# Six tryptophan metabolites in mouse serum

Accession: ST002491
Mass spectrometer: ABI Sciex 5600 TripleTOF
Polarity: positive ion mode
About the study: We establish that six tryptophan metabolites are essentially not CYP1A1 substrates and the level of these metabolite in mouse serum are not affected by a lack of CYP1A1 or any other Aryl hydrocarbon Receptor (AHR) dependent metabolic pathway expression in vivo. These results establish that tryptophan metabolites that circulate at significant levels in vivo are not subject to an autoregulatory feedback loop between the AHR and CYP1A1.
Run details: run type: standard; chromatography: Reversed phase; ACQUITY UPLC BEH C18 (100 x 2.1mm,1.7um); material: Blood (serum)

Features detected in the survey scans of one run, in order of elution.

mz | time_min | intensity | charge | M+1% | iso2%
627.530 | 16.32 | 8.1e2 | - | - | -
838.051 | 16.36 | 1.2e3 | 1 | 74 | -
791.044 | 16.36 | 1.2e3 | - | - | -
751.544 | 16.36 | 8.6e2 | - | - | -
434.264 | 16.40 | 1.3e3 | - | - | -
434.764 | 16.40 | 1.2e3 | - | - | -
851.556 | 16.40 | 1.0e3 | - | - | -
863.512 | 16.40 | 9.7e2 | - | - | -
423.767 | 16.45 | 1.1e3 | - | - | -
789.044 | 16.45 | 1.1e3 | - | - | -
847.545 | 16.45 | 6.8e2 | - | - | -
363.181 | 16.45 | 6.4e2 | - | - | -
908.565 | 16.49 | 1.3e3 | - | - | -
893.927 | 16.49 | 1.1e3 | - | - | -
337.163 | 16.49 | 1.0e3 | - | - | -
882.490 | 16.49 | 9.4e2 | - | - | -
725.527 | 16.49 | 9.0e2 | - | - | -
446.265 | 16.49 | 8.8e2 | - | - | -
400.266 | 16.49 | 7.1e2 | - | - | -
837.041 | 16.53 | 1.3e3 | - | - | -
834.527 | 16.53 | 1.3e3 | - | - | -
872.546 | 16.53 | 1.0e3 | - | - | -
822.541 | 16.53 | 9.8e2 | - | - | -
817.829 | 16.53 | 9.5e2 | - | - | -
385.168 | 16.58 | 1.0e3 | - | - | -
785.087 | 16.58 | 1.0e3 | - | - | -
413.278 | 16.58 | 6.5e2 | - | - | -
828.042 | 16.58 | 3.4e2 | - | - | -
868.697 | 16.62 | 1.3e3 | - | - | -
776.590 | 16.62 | 1.1e3 | - | - | -
838.621 | 16.62 | 1.1e3 | - | - | -
433.261 | 16.62 | 1.1e3 | - | - | -
575.500 | 16.62 | 8.7e2 | - | - | -
844.606 | 16.62 | 8.0e2 | - | - | -
432.257 | 16.62 | 7.3e2 | - | - | -
846.523 | 16.62 | 7.0e2 | - | - | -
761.521 | 16.62 | 6.7e2 | - | - | -
772.074 | 16.66 | 7.8e2 | - | - | -
424.269 | 16.66 | 6.3e2 | - | - | -
846.596 | 16.71 | 1.3e3 | - | - | -
809.027 | 16.71 | 1.2e3 | - | - | -
756.145 | 16.71 | 1.0e3 | - | - | -
757.624 | 16.71 | 6.7e2 | - | - | -
734.619 | 16.71 | 5.8e2 | - | - | -
807.060 | 16.75 | 1.3e3 | - | - | -
355.283 | 16.75 | 1.2e3 | - | - | -
823.597 | 16.75 | 1.1e3 | - | - | -
855.033 | 16.75 | 8.8e2 | - | - | -
399.260 | 16.75 | 5.9e2 | - | - | -
425.277 | 16.75 | 5.9e2 | - | - | -
785.074 | 16.79 | 1.2e3 | - | - | -
531.384 | 16.79 | 1.2e3 | 1 | 31 | -
422.384 | 16.79 | 1.1e3 | - | - | -
788.550 | 16.79 | 9.7e2 | - | - | -
391.282 | 16.79 | 8.9e2 | - | - | -
510.433 | 16.79 | 8.4e2 | - | - | -
774.552 | 16.79 | 7.3e2 | - | - | -
384.323 | 16.79 | 7.3e2 | - | - | -
831.932 | 16.79 | 7.0e2 | - | - | -
795.072 | 16.84 | 1.1e3 | - | - | -
341.180 | 16.84 | 1.1e3 | - | - | -
359.315 | 16.84 | 1.1e3 | - | - | -
394.352 | 16.84 | 1.0e3 | - | - | -
752.555 | 16.84 | 7.4e2 | - | - | -
377.325 | 16.88 | 1.0e3 | - | - | -
782.099 | 16.88 | 1.0e3 | - | - | -
873.559 | 16.88 | 9.5e2 | - | - | -
341.305 | 16.88 | 9.1e2 | - | - | -
908.502 | 16.88 | 8.3e2 | - | - | -
400.310 | 16.92 | 8.8e2 | - | - | -
848.537 | 16.92 | 8.8e2 | - | - | -
446.759 | 16.92 | 6.6e2 | - | - | -
577.518 | 16.92 | 5.5e2 | - | - | -
439.379 | 16.92 | 4.9e2 | - | - | -
797.087 | 16.97 | 1.3e3 | - | - | -
408.256 | 16.97 | 1.3e3 | - | - | -
737.579 | 16.97 | 1.2e3 | - | - | -
466.409 | 16.97 | 1.2e3 | - | - | -
776.569 | 16.97 | 1.1e3 | - | - | -
834.537 | 16.97 | 9.6e2 | - | - | -
433.261 | 16.97 | 9.4e2 | - | - | -
465.378 | 16.97 | 8.7e2 | - | - | -
748.586 | 16.97 | 7.5e2 | - | - | -
783.656 | 16.97 | 6.8e2 | - | - | -
441.209 | 16.97 | 6.3e2 | - | - | -
353.154 | 16.97 | 5.8e2 | - | - | -
804.041 | 17.01 | 1.1e3 | - | - | -
742.530 | 17.01 | 1.1e3 | - | - | -
358.307 | 17.01 | 5.7e2 | - | - | -
762.526 | 17.05 | 1.2e3 | - | - | -
875.574 | 17.05 | 1.2e3 | - | - | -
824.553 | 17.05 | 9.3e2 | 2 | 160 | -
409.756 | 17.05 | 6.6e2 | - | - | -
828.601 | 17.10 | 1.2e3 | - | - | -
875.584 | 17.10 | 7.8e2 | - | - | -
126.962 | 17.10 | 7.4e2 | - | - | -
400.772 | 17.10 | 7.0e2 | - | - | -
411.265 | 17.10 | 6.8e2 | - | - | -
789.528 | 17.14 | 1.2e3 | - | - | -
886.504 | 17.14 | 1.0e3 | - | - | -
836.038 | 17.14 | 9.1e2 | - | - | -
357.803 | 17.18 | 1.2e3 | - | - | -
782.648 | 17.18 | 1.1e3 | - | - | -
777.576 | 17.18 | 9.1e2 | - | - | -
775.544 | 17.18 | 8.8e2 | - | - | -
824.613 | 17.22 | 6.4e2 | - | - | -
803.049 | 17.27 | 1.3e3 | - | - | -
833.076 | 17.27 | 9.8e2 | - | - | -
124.086 | 17.27 | 8.8e2 | - | - | -
836.533 | 17.27 | 7.9e2 | - | - | -
471.719 | 17.27 | 7.9e2 | - | - | -
85.940 | 17.27 | 4.3e2 | - | - | -
824.570 | 17.31 | 1.2e3 | - | - | -
217.104 | 17.31 | 4.9e2 | - | - | -
892.883 | 17.35 | 1.3e3 | - | - | -
754.581 | 17.35 | 9.8e2 | - | - | -
627.532 | 17.35 | 9.1e2 | - | - | -
932.502 | 17.35 | 8.6e2 | - | - | -
184.073 | 17.35 | 8.4e2 | - | - | -
577.516 | 17.35 | 7.9e2 | - | - | -
910.506 | 17.35 | 6.9e2 | - | - | -
850.828 | 17.35 | 6.7e2 | - | - | -
353.160 | 17.35 | 5.5e2 | - | - | -
69.993 | 17.35 | 4.5e2 | - | - | -
721.551 | 17.40 | 1.1e3 | - | - | -
821.076 | 17.40 | 1.1e3 | - | - | -
737.574 | 17.40 | 1.0e3 | - | - | -
841.572 | 17.40 | 1.0e3 | - | - | -
848.562 | 17.40 | 9.7e2 | - | - | -
749.530 | 17.40 | 9.5e2 | - | - | -
480.335 | 17.44 | 8.7e2 | - | - | -
886.514 | 17.44 | 7.9e2 | - | - | -
790.041 | 17.48 | 1.2e3 | - | - | -
839.051 | 17.48 | 1.0e3 | - | - | -
827.552 | 17.48 | 1.0e3 | - | - | -
849.542 | 17.48 | 7.8e2 | - | - | -
392.285 | 17.48 | 6.7e2 | - | - | -
213.108 | 17.48 | 6.4e2 | - | - | -
749.582 | 17.48 | 5.6e2 | - | - | -
747.573 | 17.53 | 1.3e3 | - | - | -
846.599 | 17.53 | 9.0e2 | - | - | -
829.573 | 17.53 | 5.6e2 | - | - | -
492.339 | 17.53 | 5.2e2 | - | - | -
786.514 | 17.57 | 1.3e3 | - | - | -
772.072 | 17.57 | 1.2e3 | - | - | -
855.027 | 17.57 | 1.0e3 | - | - | -
363.181 | 17.57 | 1.0e3 | - | - | -
837.557 | 17.57 | 8.5e2 | - | - | -
810.095 | 17.61 | 1.3e3 | - | - | -
827.065 | 17.61 | 1.1e3 | - | - | -
858.574 | 17.61 | 9.2e2 | - | - | -
822.555 | 17.61 | 8.9e2 | - | - | -
423.266 | 17.61 | 6.4e2 | - | - | -
753.585 | 17.66 | 1.2e3 | - | - | -
795.063 | 17.66 | 1.2e3 | - | - | -
823.593 | 17.66 | 1.1e3 | - | - | -
353.156 | 17.66 | 1.0e3 | - | - | -
420.254 | 17.66 | 9.2e2 | - | - | -
841.562 | 17.66 | 6.4e2 | - | - | -
797.089 | 17.70 | 1.3e3 | - | - | -
800.606 | 17.70 | 9.8e2 | - | - | -
839.616 | 17.70 | 9.3e2 | - | - | -
796.530 | 17.70 | 7.0e2 | - | - | -
876.507 | 17.70 | 6.6e2 | - | - | -
719.576 | 17.70 | 6.0e2 | - | - | -
828.611 | 17.74 | 1.2e3 | - | - | -
742.530 | 17.74 | 1.2e3 | - | - | -
823.540 | 17.79 | 7.8e2 | - | - | -
892.877 | 17.83 | 1.1e3 | - | - | -
844.507 | 17.83 | 8.6e2 | - | - | -
505.350 | 17.83 | 8.0e2 | - | - | -
419.754 | 17.83 | 6.7e2 | - | - | -
412.274 | 17.83 | 6.0e2 | - | - | -
777.566 | 17.87 | 1.2e3 | - | - | -
816.551 | 17.87 | 9.8e2 | - | - | -
882.486 | 17.87 | 9.2e2 | - | - | -
850.552 | 17.87 | 9.0e2 | - | - | -
822.539 | 17.87 | 7.9e2 | - | - | -
742.434 | 17.87 | 7.5e2 | - | - | -
859.594 | 17.92 | 1.3e3 | - | - | -
781.050 | 17.92 | 1.0e3 | - | - | -
798.529 | 17.92 | 9.5e2 | - | - | -
577.516 | 17.92 | 8.5e2 | - | - | -
441.208 | 17.92 | 8.1e2 | - | - | -
750.539 | 17.92 | 7.8e2 | - | - | -
861.501 | 17.92 | 7.5e2 | - | - | -
840.569 | 17.92 | 6.2e2 | - | - | -
399.305 | 17.92 | 4.3e2 | - | - | -
782.078 | 17.96 | 1.3e3 | - | - | -
796.751 | 17.96 | 1.2e3 | - | - | -
806.038 | 17.96 | 9.1e2 | - | - | -
143.958 | 17.96 | 7.3e2 | - | - | -
443.332 | 18.00 | 1.1e3 | - | - | -
839.063 | 18.00 | 8.8e2 | - | - | -
627.532 | 18.04 | 9.5e2 | - | - | -
457.710 | 18.04 | 8.1e2 | - | - | -
445.764 | 18.04 | 7.6e2 | - | - | -
423.763 | 18.09 | 1.3e3 | - | - | -
790.030 | 18.09 | 1.1e3 | - | - | -
861.610 | 18.09 | 1.1e3 | - | - | -
866.536 | 18.09 | 1.0e3 | - | - | -
863.627 | 18.09 | 9.0e2 | - | - | -
423.257 | 18.13 | 1.3e3 | - | - | -
444.760 | 18.13 | 6.9e2 | - | - | -
331.285 | 18.13 | 6.8e2 | - | - | -
122.096 | 18.17 | 1.0e3 | - | - | -
843.450 | 18.22 | 1.3e3 | - | - | -
339.184 | 18.22 | 1.2e3 | - | - | -
361.167 | 18.22 | 1.1e3 | - | - | -
98.961 | 18.22 | 5.4e2 | - | - | -
78.998 | 18.22 | 4.9e2 | - | - | -
70.991 | 18.22 | 2.6e2 | - | - | -
406.248 | 18.26 | 9.2e2 | - | - | -
804.058 | 18.26 | 9.0e2 | - | - | -
385.344 | 18.30 | 6.4e2 | - | - | -
108.080 | 18.30 | 5.1e2 | - | - | -
60.043 | 18.30 | 5.1e2 | - | - | -
118.086 | 18.30 | 3.6e2 | - | - | -
413.321 | 18.35 | 1.3e3 | - | - | -
860.485 | 18.35 | 1.2e3 | - | - | -
790.681 | 18.35 | 1.1e3 | - | - | -
815.064 | 18.35 | 1.1e3 | - | - | -
721.590 | 18.39 | 1.3e3 | - | - | -
406.755 | 18.39 | 1.1e3 | - | - | -
776.563 | 18.39 | 4.8e2 | - | - | -
434.263 | 18.43 | 1.1e3 | - | - | -
357.295 | 18.43 | 5.7e2 | - | - | -
143.957 | 18.43 | 4.8e2 | - | - | -
796.632 | 18.48 | 1.1e3 | - | - | -
874.566 | 18.52 | 1.3e3 | - | - | -
90.506 | 18.52 | 4.1e2 | - | - | -
410.249 | 18.56 | 1.2e3 | - | - | -
383.979 | 18.56 | 5.0e2 | - | - | -
69.993 | 18.56 | 4.2e2 | - | - | -
814.575 | 18.61 | 1.1e3 | - | - | -
126.964 | 18.61 | 1.0e3 | - | - | -
84.993 | 18.61 | 7.6e2 | - | - | -
425.276 | 18.65 | 1.3e3 | - | - | -
361.164 | 18.69 | 6.7e2 | - | - | -
744.565 | 18.74 | 1.3e3 | - | - | -
407.248 | 18.74 | 1.2e3 | - | - | -
319.160 | 18.74 | 1.0e3 | - | - | -
68.011 | 18.74 | 9.6e2 | - | - | -
100.955 | 18.74 | 4.4e2 | - | - | -
742.520 | 18.78 | 9.9e2 | - | - | -
108.078 | 18.78 | 4.6e2 | - | - | -
85.940 | 18.78 | 3.4e2 | - | - | -
507.363 | 18.82 | 7.4e2 | - | - | -
387.573 | 18.82 | 5.7e2 | - | - | -
899.493 | 18.86 | 8.8e2 | - | - | -
862.632 | 18.91 | 1.3e3 | - | - | -
718.570 | 18.91 | 1.3e3 | - | - | -
812.041 | 18.95 | 1.3e3 | - | - | -
848.552 | 19.04 | 1.1e3 | - | - | -
390.770 | 19.08 | 1.2e3 | - | - | -
213.109 | 19.12 | 8.0e2 | - | - | -
228.197 | 19.12 | 6.6e2 | - | - | -
384.320 | 19.17 | 6.8e2 | - | - | -
808.531 | 19.17 | 6.0e2 | - | - | -
98.961 | 19.17 | 5.1e2 | - | - | -
424.778 | 19.21 | 9.2e2 | - | - | -
785.639 | 19.25 | 1.1e3 | - | - | -
334.159 | 19.25 | 7.8e2 | - | - | -
415.749 | 19.25 | 5.8e2 | - | - | -
103.956 | 19.25 | 3.4e2 | - | - | -
496.342 | 19.30 | 8.8e2 | - | - | -
124.087 | 19.30 | 6.5e2 | - | - | -
53.843 | 19.30 | 2.4e2 | - | - | -
407.253 | 19.34 | 9.6e2 | - | - | -
444.765 | 19.34 | 6.3e2 | - | - | -
126.962 | 19.34 | 5.5e2 | - | - | -
335.126 | 19.34 | 4.9e2 | - | - | -
456.709 | 19.34 | 4.3e2 | - | - | -
217.105 | 19.34 | 2.2e2 | - | - | -
158.003 | 19.34 | 1.8e2 | - | - | -
144.981 | 19.34 | 1.3e2 | - | - | -
56.012 | 19.38 | 1.9e2 | - | - | -
239.089 | 19.43 | 1.6e2 | - | - | -
135.926 | 19.43 | 1.2e2 | - | - | -
78.999 | 19.43 | 1.1e2 | - | - | -
212.881 | 19.51 | 8.0e2 | - | - | -
253.908 | 19.51 | 5.9e2 | 1 | 27 | -
331.886 | 19.51 | 4.1e2 | - | - | -
290.859 | 19.51 | 4.1e2 | - | - | -
243.884 | 19.51 | 3.4e2 | - | - | -
313.813 | 19.51 | 3.1e2 | - | - | -
286.882 | 19.51 | 2.0e2 | - | - | -
309.204 | 19.51 | 1.4e2 | - | - | -
362.807 | 19.51 | 1.0e2 | - | - | -
370.834 | 19.56 | 8.8e2 | 1 | 29 | -
239.888 | 19.56 | 2.4e2 | - | - | -
226.909 | 19.56 | 1.1e2 | - | - | -
402.807 | 19.56 | 1.1e2 | - | - | -
245.855 | 19.60 | 2.4e2 | - | - | -
189.865 | 19.60 | 1.2e2 | - | - | -
116.071 | 19.60 | 9.7e1 | - | - | -
295.852 | 19.64 | 6.1e2 | - | - | -
479.711 | 19.64 | 4.5e2 | - | - | -
149.956 | 19.64 | 3.4e2 | - | - | -
433.727 | 19.64 | 2.3e2 | - | - | -
191.934 | 19.64 | 2.2e2 | - | - | -
284.833 | 19.64 | 2.1e2 | - | - | -
274.857 | 19.64 | 1.5e2 | - | - | -
368.841 | 19.64 | 1.4e2 | - | - | -
118.937 | 19.64 | 1.3e2 | - | - | -
55.007 | 19.64 | 1.2e2 | - | - | -
282.911 | 19.64 | 1.1e2 | - | - | -
443.757 | 19.68 | 4.3e2 | - | - | -
560.683 | 19.68 | 3.5e2 | - | - | -
382.787 | 19.68 | 2.5e2 | - | - | -
426.792 | 19.68 | 2.3e2 | - | - | -
494.810 | 19.73 | 1.2e3 | - | - | -
342.786 | 19.73 | 2.1e2 | - | - | -
441.760 | 19.73 | 1.8e2 | - | - | -
249.187 | 19.77 | 1.1e2 | - | - | -
252.828 | 19.81 | 1.6e2 | - | - | -
